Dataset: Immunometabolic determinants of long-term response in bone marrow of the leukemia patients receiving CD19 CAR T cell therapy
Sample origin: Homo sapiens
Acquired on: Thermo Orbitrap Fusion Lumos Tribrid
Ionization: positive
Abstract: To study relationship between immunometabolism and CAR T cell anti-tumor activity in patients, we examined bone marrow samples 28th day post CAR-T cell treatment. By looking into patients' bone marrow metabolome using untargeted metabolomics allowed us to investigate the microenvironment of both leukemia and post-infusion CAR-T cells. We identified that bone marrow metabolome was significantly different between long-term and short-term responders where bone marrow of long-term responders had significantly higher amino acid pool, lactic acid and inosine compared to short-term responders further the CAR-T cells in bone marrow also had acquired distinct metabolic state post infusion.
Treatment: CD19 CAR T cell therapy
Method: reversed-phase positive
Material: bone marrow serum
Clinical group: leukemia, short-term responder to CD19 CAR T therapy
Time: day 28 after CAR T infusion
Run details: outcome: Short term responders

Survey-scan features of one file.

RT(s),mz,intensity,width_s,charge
384,183.3320,1.6e6,2,-
384,445.2516,1.5e6,2,-
384,126.1364,1.2e6,7,-
384,104.5242,1.1e6,3,-
384,140.9820,1.0e6,8,-
384,759.7865,5.3e6,2,2
384,1465.6538,2.9e6,2,1
384,231.3540,2.0e6,4,-
384,239.1032,1.8e6,3,-
384,104.5256,1.8e6,3,-
384,754.7921,1.6e6,3,-
384,378.1484,1.5e6,2,-
384,645.3317,1.4e6,3,-
384,393.2097,1.3e6,2,-
384,380.3977,1.2e6,5,-
384,376.6558,9.7e5,3,-
384,189.9969,6.9e5,113,-
385,257.1623,5.5e6,3,-
385,491.3354,3.0e6,3,-
385,388.2542,1.7e6,3,-
385,376.9068,1.3e6,5,-
385,469.3535,9.7e5,4,-
385,162.0020,6.6e5,105,-
386,364.0352,1.1e6,2,-
386,309.0825,8.6e5,2,-
386,181.5549,8.0e5,2,-
386,149.0233,6.7e5,33,-
386,136.0756,6.7e5,2,-
387,126.0913,4.7e6,2,-
387,160.1332,1.8e6,3,-
387,130.9663,6.7e5,3,-
387,520.1633,1.8e6,2,1
387,138.0914,5.9e5,9,-
388,113.9636,2.2e6,3,-
388,951.4040,7.6e5,2,-
390,749.3820,1.7e6,2,-
390,765.3408,1.1e6,2,-
390,471.2235,7.5e5,2,-
390,539.5579,5.1e6,3,3
390,187.0536,2.4e6,2,-
390,819.8230,2.1e6,3,2
390,490.1531,1.7e6,3,1
390,839.7964,1.6e6,3,2
390,552.2069,1.5e6,3,3
390,560.2002,1.3e6,3,3
390,557.1952,1.1e6,2,3
390,835.2888,8.6e5,2,2
390,827.8065,7.0e5,3,2
391,547.5452,6.3e5,2,3
391,432.2804,3.4e6,2,1
391,125.9862,1.3e6,6,-
391,415.2540,7.7e5,2,-
392,202.2166,3.4e6,3,1
392,215.1254,1.9e6,5,1
392,398.2538,1.2e6,3,1
393,773.3145,2.8e6,2,2
393,243.1340,1.5e6,2,-
393,140.9820,7.8e5,12,-
393,988.4982,7.3e5,2,2
393,279.1703,7.2e5,3,-
393,988.7494,6.7e5,2,-
394,200.2009,1.5e6,4,1
394,503.1580,1.2e6,3,1
394,446.2596,5.9e5,3,-
394,651.2983,1.1e6,3,1
395,434.3112,4.4e6,2,1
395,125.9862,1.3e6,15,-
395,366.1182,1.1e6,3,1
395,702.3442,1.1e6,3,3
395,842.8118,8.8e5,3,-
395,842.6111,8.7e5,2,-
395,843.0114,8.4e5,2,-
395,770.8346,7.5e5,3,2
395,476.1371,6.9e5,2,-
395,123.0804,6.4e5,10,-
395,702.5112,1.3e6,3,-
395,164.9941,9.0e5,53,-
395,146.0601,7.9e5,2,-
395,702.8455,6.6e5,2,-
397,1091.4258,9.2e5,2,1
397,476.3063,3.2e6,2,1
397,128.9507,1.4e6,12,-
397,459.2799,5.6e5,2,-
398,130.0079,1.0e6,21,-
398,183.1017,7.6e5,7,-
398,350.1632,5.9e5,2,-
399,529.7067,2.4e6,2,2
399,1058.4039,1.7e6,3,1
399,123.0804,7.7e5,14,-
399,380.1339,5.8e5,3,1
399,134.0600,3.2e6,4,1
399,122.0964,7.2e5,52,-
400,120.0808,2.4e6,3,1
400,113.9636,2.1e6,7,1
400,169.0859,1.3e6,8,1
400,126.1364,9.5e5,5,-
400,290.1602,6.9e5,6,-
401,318.1912,1.0e6,6,1
401,218.2116,8.8e5,3,-
401,829.3358,7.8e5,2,-
